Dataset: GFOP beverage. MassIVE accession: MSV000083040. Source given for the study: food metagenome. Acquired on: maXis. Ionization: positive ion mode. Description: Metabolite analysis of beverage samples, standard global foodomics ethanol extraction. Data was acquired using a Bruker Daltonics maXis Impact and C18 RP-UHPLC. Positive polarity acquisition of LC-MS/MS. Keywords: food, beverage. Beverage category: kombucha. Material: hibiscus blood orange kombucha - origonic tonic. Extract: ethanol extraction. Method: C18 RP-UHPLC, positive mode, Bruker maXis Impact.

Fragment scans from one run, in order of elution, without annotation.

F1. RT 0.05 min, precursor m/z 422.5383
data <- data.frame(mass = c(149.0123, 131.0021, 376.5126, 297.4944, 308.4960, 203.0231),
  height = c(100, 72, 52, 42, 33, 28))

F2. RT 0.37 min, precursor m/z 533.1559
data <- data.frame(mass = c(200.0447, 281.0707, 191.0391, 209.0500, 272.0641, 362.0972, 279.0346, 127.0382, 182.0354, 261.0312),
  height = c(100, 95, 66, 39, 37, 30, 21, 20, 19, 15))

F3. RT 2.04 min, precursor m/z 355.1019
data <- data.frame(mass = c(195.0864, 163.0391, 149.0112, 131.0033, 167.0226, 164.0415, 135.0434, 196.0885, 138.0670, 145.0294),
  height = c(100, 96, 31, 21, 18, 14, 13, 12, 11, 9))

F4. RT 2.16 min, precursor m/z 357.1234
data <- data.frame(mass = c(195.0869, 163.0396, 149.0121, 167.0235, 131.0010, 138.0653, 196.0894, 135.0439, 164.0430, 145.0285),
  height = c(100, 47, 29, 13, 13, 11, 10, 8, 8, 8))

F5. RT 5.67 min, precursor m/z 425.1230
data <- data.frame(mass = c(149.0113, 131.0009, 167.0223, 410.1008, 395.0714, 240.2334, 116.9865, 287.9497),
  height = c(100, 68, 47, 40, 28, 21, 16, 15))

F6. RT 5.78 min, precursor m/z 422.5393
data <- data.frame(mass = c(149.0109, 131.0000, 167.0228, 395.0711, 393.9739, 221.0345),
  height = c(100, 86, 57, 42, 25, 24))

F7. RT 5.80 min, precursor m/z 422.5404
data <- data.frame(mass = c(149.0117, 131.0012, 167.0206, 119.0003),
  height = c(100, 53, 20, 19))

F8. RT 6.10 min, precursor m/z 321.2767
data <- data.frame(mass = c(209.1508, 321.2773, 210.1554, 139.0752, 131.0028, 127.0760),
  height = c(100, 14, 14, 4, 4, 3))

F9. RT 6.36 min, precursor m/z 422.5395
data <- data.frame(mass = c(149.0111, 131.0011, 376.5119, 167.0239, 297.4837, 327.4973, 337.5017),
  height = c(100, 82, 59, 52, 27, 21, 20))

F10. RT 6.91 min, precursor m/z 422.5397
data <- data.frame(mass = c(149.0122, 130.9994, 167.0226, 203.0551),
  height = c(100, 88, 43, 21))

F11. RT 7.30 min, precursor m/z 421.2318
data <- data.frame(mass = c(421.2318, 321.1422, 419.1833, 221.0528, 146.9808, 130.9999, 203.0442, 322.1438, 149.0118, 365.1087),
  height = c(100, 65, 60, 30, 28, 13, 12, 11, 7, 5))

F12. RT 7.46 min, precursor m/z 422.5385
data <- data.frame(mass = c(131.0008, 149.0119, 167.0211, 317.4965, 276.4817),
  height = c(100, 84, 36, 23, 22))

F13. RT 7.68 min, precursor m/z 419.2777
data <- data.frame(mass = c(419.2782, 131.0020, 149.0106, 293.1364, 203.0484),
  height = c(100, 8, 8, 7, 5))

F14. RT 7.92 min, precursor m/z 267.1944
data <- data.frame(mass = c(149.0102, 131.0010, 71.0868, 167.0219, 85.0986),
  height = c(100, 70, 61, 43, 32))

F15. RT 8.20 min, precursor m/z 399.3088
data <- data.frame(mass = c(399.3072, 175.0179, 231.0742, 232.0780),
  height = c(100, 18, 5, 3))

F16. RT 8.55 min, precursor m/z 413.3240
data <- data.frame(mass = c(413.3243, 410.4724, 411.4769),
  height = c(100, 18, 9))

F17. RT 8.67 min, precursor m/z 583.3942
data <- data.frame(mass = c(583.3917, 583.8932),
  height = c(100, 58))

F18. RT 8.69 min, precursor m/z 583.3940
data <- data.frame(mass = c(583.3957, 389.2528, 447.3029),
  height = c(100, 8, 5))

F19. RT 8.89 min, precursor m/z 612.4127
data <- data.frame(mass = c(612.4138, 186.1209, 365.1040, 505.3400),
  height = c(100, 4, 3, 3))

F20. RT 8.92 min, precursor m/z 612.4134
data <- data.frame(mass = c(612.4153, 447.2849),
  height = c(100, 5))

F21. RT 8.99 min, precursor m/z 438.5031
data <- data.frame(mass = c(438.5029, 214.2518),
  height = c(100, 4))

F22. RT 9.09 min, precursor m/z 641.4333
data <- data.frame(mass = c(641.4360, 365.1083, 389.2464, 117.0883),
  height = c(100, 4, 4, 3))

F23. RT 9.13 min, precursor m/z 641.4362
data <- data.frame(mass = c(641.4351, 365.1107, 447.2950),
  height = c(100, 5, 4))

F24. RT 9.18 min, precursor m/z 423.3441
data <- data.frame(mass = c(423.3453, 365.1048, 203.0543, 138.1295, 180.9890),
  height = c(100, 11, 8, 5, 4))

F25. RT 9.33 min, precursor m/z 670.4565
data <- data.frame(mass = c(670.4561, 365.1064, 389.2517, 447.2962, 622.0344, 623.0381, 313.1984),
  height = c(100, 6, 5, 5, 5, 5, 4))

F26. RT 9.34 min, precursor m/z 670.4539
data <- data.frame(mass = c(670.4541, 622.0317, 365.1059),
  height = c(100, 9, 7))

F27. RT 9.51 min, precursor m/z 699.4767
data <- data.frame(mass = c(699.4770, 365.1065, 389.2530, 447.2901, 203.0536, 117.0906),
  height = c(100, 8, 5, 5, 4, 4))

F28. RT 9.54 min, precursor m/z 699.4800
data <- data.frame(mass = c(699.4755, 365.1046, 203.0492),
  height = c(100, 9, 4))

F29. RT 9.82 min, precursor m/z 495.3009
data <- data.frame(mass = c(494.5666, 495.5705, 495.2986),
  height = c(100, 40, 27))

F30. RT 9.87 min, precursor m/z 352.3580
data <- data.frame(mass = c(352.3565, 100.0755, 83.0722),
  height = c(100, 18, 10))

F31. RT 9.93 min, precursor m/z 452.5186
data <- data.frame(mass = c(452.5193, 450.5046),
  height = c(100, 4))

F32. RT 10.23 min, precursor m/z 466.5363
data <- data.frame(mass = c(466.5344, 464.5153, 332.0990),
  height = c(100, 24, 6))

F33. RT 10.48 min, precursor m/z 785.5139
data <- data.frame(mass = c(785.5123, 365.1102, 203.0563, 190.9062, 649.4139, 533.3193, 284.8168, 341.1879),
  height = c(100, 10, 7, 6, 5, 5, 5, 5))

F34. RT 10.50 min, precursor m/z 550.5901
data <- data.frame(mass = c(550.5959, 298.3073, 203.0540, 548.0494),
  height = c(100, 9, 4, 4))

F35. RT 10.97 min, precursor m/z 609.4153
data <- data.frame(mass = c(609.4090, 365.1074, 203.0534, 282.3215),
  height = c(100, 10, 10, 7))

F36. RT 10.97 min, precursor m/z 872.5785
data <- data.frame(mass = c(872.5773, 365.1035, 190.9018, 366.1094, 203.0511, 365.0488, 533.3232, 475.2836, 87.0433, 591.3750),
  height = c(100, 27, 11, 8, 6, 4, 4, 4, 3, 3))

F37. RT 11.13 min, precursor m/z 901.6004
data <- data.frame(mass = c(901.5967, 365.1041, 533.3310, 649.4138, 475.2835, 899.1326, 707.4498, 765.5061, 337.1053, 591.3757),
  height = c(100, 10, 6, 6, 6, 5, 5, 5, 5, 4))

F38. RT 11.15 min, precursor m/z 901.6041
data <- data.frame(mass = c(901.5971, 899.1192, 591.3755, 365.0994, 475.2803, 707.4653, 765.5027, 533.3384, 417.2486, 337.1018),
  height = c(100, 6, 5, 5, 4, 4, 4, 4, 4, 3))

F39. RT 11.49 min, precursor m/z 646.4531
data <- data.frame(mass = c(337.1011, 365.1062, 438.2777, 389.2443, 417.2485, 626.4080, 632.0850, 563.3792, 481.3059, 505.3380),
  height = c(100, 40, 37, 33, 32, 30, 30, 28, 27, 27))

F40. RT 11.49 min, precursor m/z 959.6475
data <- data.frame(mass = c(959.6376, 365.1014, 87.0441, 591.3802, 957.1584, 533.3322, 117.0897, 475.2895, 200.1210, 650.4034),
  height = c(100, 6, 5, 5, 5, 4, 4, 4, 4, 4))

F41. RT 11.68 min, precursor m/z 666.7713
data <- data.frame(mass = c(666.7692, 365.1028, 651.7694, 409.2660, 652.0999, 475.2846, 359.2081, 380.2416, 158.9651, 649.4168),
  height = c(100, 17, 6, 6, 6, 5, 5, 4, 4, 4))

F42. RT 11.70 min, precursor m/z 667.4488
data <- data.frame(mass = c(667.4465, 365.1060, 651.7673, 475.2896, 452.2878, 87.0446, 481.3059, 649.4084, 389.2475, 563.3889),
  height = c(100, 7, 5, 4, 3, 3, 3, 3, 2, 2))

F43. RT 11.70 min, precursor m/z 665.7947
data <- data.frame(mass = c(365.1089, 651.4284, 651.7660, 117.0933, 591.3738, 652.1078, 389.2392, 423.2630, 475.2922, 438.7944),
  height = c(100, 93, 91, 69, 65, 65, 61, 57, 55, 52))

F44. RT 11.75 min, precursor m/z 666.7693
data <- data.frame(mass = c(666.7687, 651.4469, 365.1089, 475.2847, 380.2377, 101.0967, 447.2940, 423.2662),
  height = c(100, 15, 12, 11, 8, 7, 7, 7))

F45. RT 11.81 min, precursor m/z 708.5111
data <- data.frame(mass = c(663.4531, 607.3929, 551.3297, 495.2668, 608.3950, 664.4566, 552.3354, 496.2690, 439.2034, 665.4606),
  height = c(100, 96, 90, 66, 51, 45, 38, 24, 16, 13))

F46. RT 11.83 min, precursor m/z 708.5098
data <- data.frame(mass = c(607.3898, 551.3286, 495.2663, 663.4556, 664.4617, 608.3969, 552.3304, 496.2715, 439.2008, 497.2733),
  height = c(100, 81, 72, 67, 43, 32, 29, 20, 10, 8))

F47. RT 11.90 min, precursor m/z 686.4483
data <- data.frame(mass = c(686.4480, 417.2477, 670.7693, 671.1127, 533.3325, 365.1041, 475.2921, 452.2896, 684.7018, 671.4490),
  height = c(100, 6, 5, 5, 5, 5, 4, 4, 4, 4))

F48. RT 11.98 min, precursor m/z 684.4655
data <- data.frame(mass = c(671.1208, 649.4189, 539.3430, 510.3271, 417.2469),
  height = c(100, 94, 90, 86, 82))

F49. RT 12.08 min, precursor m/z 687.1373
data <- data.frame(mass = c(687.1343, 685.4381, 409.2661, 467.2982, 496.3335),
  height = c(100, 19, 6, 5, 4))

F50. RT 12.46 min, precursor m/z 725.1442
data <- data.frame(mass = c(725.1457, 685.4383, 710.1432, 686.4211, 591.3734),
  height = c(100, 17, 7, 6, 5))

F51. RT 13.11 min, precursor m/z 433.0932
data <- data.frame(mass = c(365.1055, 203.0519, 185.0415, 366.1092, 204.0511, 184.8910, 90.9747, 267.0475),
  height = c(100, 39, 18, 11, 3, 3, 2, 2))

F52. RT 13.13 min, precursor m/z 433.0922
data <- data.frame(mass = c(365.1047, 203.0511, 185.0426, 158.9631, 90.9765, 366.1081, 184.8882, 226.9509, 204.0555, 267.0472),
  height = c(100, 54, 22, 18, 15, 11, 11, 9, 5, 4))

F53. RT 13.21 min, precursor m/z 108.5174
data <- data.frame(mass = c(99.9471, 97.0082, 88.0047, 106.0152, 57.9368, 101.9492, 102.9553, 72.9379),
  height = c(100, 57, 55, 52, 51, 43, 34, 32))

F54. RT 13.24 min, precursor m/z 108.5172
data <- data.frame(mass = c(97.0086, 101.9486, 99.9479, 87.0054, 57.9373, 106.0147, 90.9490),
  height = c(100, 76, 70, 63, 59, 38, 34))

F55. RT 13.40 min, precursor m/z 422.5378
data <- data.frame(mass = c(131.0017, 149.0106, 167.0233, 289.9366, 253.8867, 265.9233),
  height = c(100, 99, 57, 16, 15, 14))

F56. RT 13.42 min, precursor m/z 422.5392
data <- data.frame(mass = c(131.0017, 149.0107, 167.0230, 112.9919, 415.9745, 291.9343, 393.9575),
  height = c(100, 73, 42, 31, 24, 18, 16))
